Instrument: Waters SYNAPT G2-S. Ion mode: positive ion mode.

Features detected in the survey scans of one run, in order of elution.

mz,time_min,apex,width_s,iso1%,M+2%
511.2129,6.52,4.0e3,21,-,-
430.2932,6.52,3.1e3,21,-,-
599.2671,6.52,2.8e3,33,-,-
710.4107,6.52,2.6e3,29,-,-
490.2835,6.52,2.0e3,21,-,-
446.2580,6.52,1.5e3,12,-,-
144.1023,6.52,1.4e3,17,-,-
429.2331,6.52,8.2e2,16,-,-
327.1982,6.52,7.4e2,46,-,-
564.3543,6.52,6.0e2,26,-,-
241.9979,6.61,6.9e3,13,-,-
423.1618,6.61,5.6e3,17,-,-
210.0498,6.61,5.6e3,13,-,-
204.0331,6.61,5.2e3,13,-,-
625.3604,6.61,4.9e3,17,-,-
379.1356,6.61,4.9e3,17,-,-
226.0239,6.61,4.6e3,13,-,-
149.0603,6.61,4.5e3,13,-,-
398.1736,6.61,3.7e3,17,-,-
264.0538,6.61,3.0e3,13,-,-
283.1222,6.61,2.9e3,46,-,-
131.0496,6.61,2.9e3,13,-,-
359.2387,6.61,2.4e3,17,-,-
209.1534,6.61,2.4e3,21,-,-
416.2617,6.61,2.1e3,16,-,-
663.4487,6.61,2.1e3,67,-,-
721.5061,6.61,1.9e3,29,50,-
288.1800,6.61,1.7e3,29,-,-
633.3031,6.61,1.6e3,26,-,-
643.1588,6.61,1.6e3,21,-,-
525.3733,6.61,1.3e3,33,-,-
251.1369,6.61,1.3e3,17,-,-
751.2292,6.61,1.2e3,21,-,-
760.5768,6.61,1.2e3,100,-,-
808.5764,6.61,9.7e2,26,-,-
458.3465,6.61,8.9e2,26,-,-
203.1498,6.61,7.7e2,50,-,-
527.2398,6.61,6.6e2,26,-,-
539.2687,6.61,5.2e2,33,-,-
558.2247,6.67,7.6e3,17,-,-
574.1978,6.67,7.1e3,13,-,-
520.2693,6.67,6.8e3,17,-,-
191.0850,6.67,6.7e3,17,-,-
141.0663,6.67,6.5e3,26,-,-
694.1470,6.67,4.6e3,13,-,-
547.3555,6.67,4.1e3,13,-,-
595.3463,6.67,3.9e3,34,46,-
282.0484,6.67,2.9e3,22,-,-
644.1636,6.67,2.9e3,17,-,-
335.1093,6.67,2.7e3,21,-,-
678.1719,6.67,2.7e3,13,-,-
542.2580,6.67,1.4e3,17,-,-
555.3075,6.67,1.3e3,33,-,-
209.1720,6.67,8.4e2,29,-,-
303.1699,6.67,7.3e2,21,-,-
673.3411,6.67,7.0e2,34,-,-
502.2911,6.67,5.7e2,26,-,-
179.0677,6.75,7.9e3,21,-,-
132.0809,6.75,6.9e3,13,18,-
143.0730,6.75,6.0e3,13,-,-
142.0656,6.75,5.3e3,21,-,-
104.1073,6.75,4.7e3,17,-,-
621.3299,6.75,4.1e3,21,-,-
130.0655,6.75,3.4e3,13,-,-
117.0577,6.75,2.7e3,17,-,-
125.0714,6.75,1.8e3,26,-,-
432.1365,6.75,1.5e3,17,-,-
307.1448,6.75,1.1e3,34,-,-
333.0662,6.81,6.2e3,24,-,-
281.0080,6.81,4.7e3,21,-,-
265.0345,6.81,4.1e3,21,-,-
354.1839,6.81,3.2e3,38,-,-
112.1124,6.81,3.1e3,26,-,-
361.0620,6.81,2.4e3,21,-,-
330.2012,6.81,1.8e3,21,-,-
577.2782,6.81,1.6e3,26,-,-
222.1697,6.81,1.4e3,21,-,-
361.0997,6.81,1.1e3,21,-,-
230.1868,6.81,8.5e2,55,-,-
553.2927,6.89,2.6e3,21,-,-
415.2541,6.89,9.1e2,50,-,-
230.1385,6.89,8.7e2,21,-,-
826.3943,6.89,7.7e2,21,-,-
332.2066,6.95,6.7e3,26,25,-
208.0139,6.95,6.2e3,21,-,-
278.1319,6.95,4.8e3,17,-,-
112.8960,6.95,3.6e3,21,-,-
176.0664,6.95,3.4e3,16,-,-
214.0923,6.95,3.4e3,16,-,-
192.0397,6.95,2.5e3,24,-,-
279.1338,6.95,2.5e3,16,-,-
200.1757,6.95,2.1e3,50,-,-
130.0498,6.95,1.9e3,16,-,-
170.0489,6.95,1.7e3,24,-,-
541.2615,6.95,1.3e3,46,-,-
317.0712,6.95,1.0e3,24,-,-
285.1811,6.95,9.7e2,16,-,-
360.0772,7.01,5.4e3,12,-,-
520.3369,7.01,4.6e3,46,34,-
155.0820,7.01,4.3e3,21,-,-
308.2173,7.01,3.8e3,21,-,-
436.1290,7.01,3.5e3,38,-,-
381.2510,7.01,3.2e3,16,-,-
266.1606,7.01,2.8e3,21,-,-
178.1440,7.01,2.8e3,54,-,-
663.4532,7.01,2.5e3,29,-,-
844.5212,7.01,2.2e3,21,-,-
568.3370,7.01,2.1e3,46,-,-
252.1699,7.01,2.1e3,21,-,-
290.2073,7.01,1.8e3,21,-,-
171.1494,7.01,1.8e3,50,-,-
129.1389,7.01,1.7e3,26,-,-
122.0715,7.01,1.7e3,16,-,-
782.5701,7.01,1.7e3,41,57,-
252.0517,7.01,1.6e3,29,-,-
190.1435,7.01,1.6e3,33,-,-
100.0760,7.01,1.3e3,21,-,-
129.1025,7.01,1.3e3,43,-,-
243.1705,7.01,1.2e3,16,-,-
194.1175,7.01,1.2e3,38,-,-
213.1237,7.01,1.1e3,34,-,-
204.1129,7.01,1.1e3,33,-,-
316.1863,7.01,1.0e3,33,-,-
717.3631,7.01,9.4e2,29,-,-
251.0450,7.01,9.0e2,24,-,-
503.1045,7.01,8.3e2,62,-,-
527.2476,7.01,7.6e2,38,-,-
294.2087,7.01,7.3e2,46,-,-
555.2489,7.01,7.1e2,26,-,-
761.3891,7.01,7.1e2,63,-,-
805.4195,7.01,6.8e2,29,-,-
375.2223,7.10,6.1e3,17,-,-
251.0087,7.10,5.6e3,13,-,-
430.3149,7.10,4.7e3,17,-,-
167.0829,7.10,4.6e3,29,-,-
212.9785,7.10,4.4e3,13,-,-
558.2925,7.10,4.3e3,26,28,-
562.3242,7.10,4.1e3,21,-,-
524.3689,7.10,3.9e3,50,-,-
544.3368,7.10,3.9e3,26,23,-
468.2800,7.10,3.7e3,17,-,-
495.2372,7.10,3.5e3,17,-,-
186.0760,7.10,3.5e3,17,-,-
701.4053,7.10,3.4e3,17,-,-
226.1802,7.10,3.4e3,50,-,-
522.3525,7.10,3.3e3,46,-,-
796.5227,7.10,3.2e3,12,-,-
203.1029,7.10,3.0e3,21,-,-
560.3061,7.10,2.9e3,16,-,-
518.3184,7.10,2.9e3,26,-,-
582.2927,7.10,2.5e3,21,-,-
217.1066,7.10,2.5e3,16,-,-
606.2927,7.10,2.4e3,16,-,-
147.0770,7.10,1.8e3,34,-,-
591.3182,7.10,1.8e3,21,-,-
168.0659,7.10,1.7e3,21,-,-
546.3497,7.10,1.5e3,26,-,-
265.1121,7.10,1.5e3,26,-,-
779.1478,7.10,1.4e3,34,-,-
322.2100,7.10,1.3e3,24,-,-
395.1687,7.10,1.3e3,29,-,-
439.1947,7.10,1.3e3,54,-,-
453.2080,7.10,1.2e3,117,-,-
798.5306,7.10,1.2e3,29,-,-
836.2328,7.10,1.2e3,87,-,-
141.0412,7.10,9.9e2,17,-,-
356.0683,7.10,7.9e2,62,-,-
272.1964,7.10,6.5e2,33,-,-
297.1784,7.16,3.3e3,24,-,-
761.2167,7.16,2.7e3,41,-,-
102.0553,7.16,1.9e3,33,-,-
287.2430,7.16,1.3e3,50,-,-
102.0917,7.16,9.5e2,45,-,-
480.2775,7.16,9.1e2,41,-,-
627.1976,7.16,6.4e2,53,-,-
149.0237,7.24,6.8e2,46,-,-
360.0093,7.30,6.6e3,12,-,-
171.0765,7.30,4.0e3,25,-,-
159.0653,7.30,3.8e3,17,-,-
223.1073,7.30,3.0e3,20,-,-
189.1347,7.30,2.9e3,36,-,-
174.0388,7.30,2.5e3,12,-,-
269.1604,7.30,1.5e3,20,-,-
357.0939,7.30,1.5e3,24,-,-
284.0996,7.30,1.2e3,12,-,-
235.1650,7.38,6.6e3,15,-,-
213.1570,7.38,2.1e3,15,-,-
397.0863,7.38,8.8e2,15,-,-
355.2623,7.44,2.9e3,17,-,-
375.1031,7.44,1.6e3,29,-,-
357.2777,7.44,1.4e3,17,-,-
150.0583,7.44,9.8e2,20,-,-
160.9014,7.44,8.9e2,24,-,-
760.2314,7.44,8.3e2,15,-,-
786.5896,7.44,5.9e2,15,-,-
133.0637,7.44,4.9e2,40,-,-
341.1169,7.44,4.9e2,17,-,-
782.5738,7.44,4.8e2,32,-,-
240.1083,7.50,6.5e3,12,-,-
238.0931,7.50,3.7e3,12,-,-
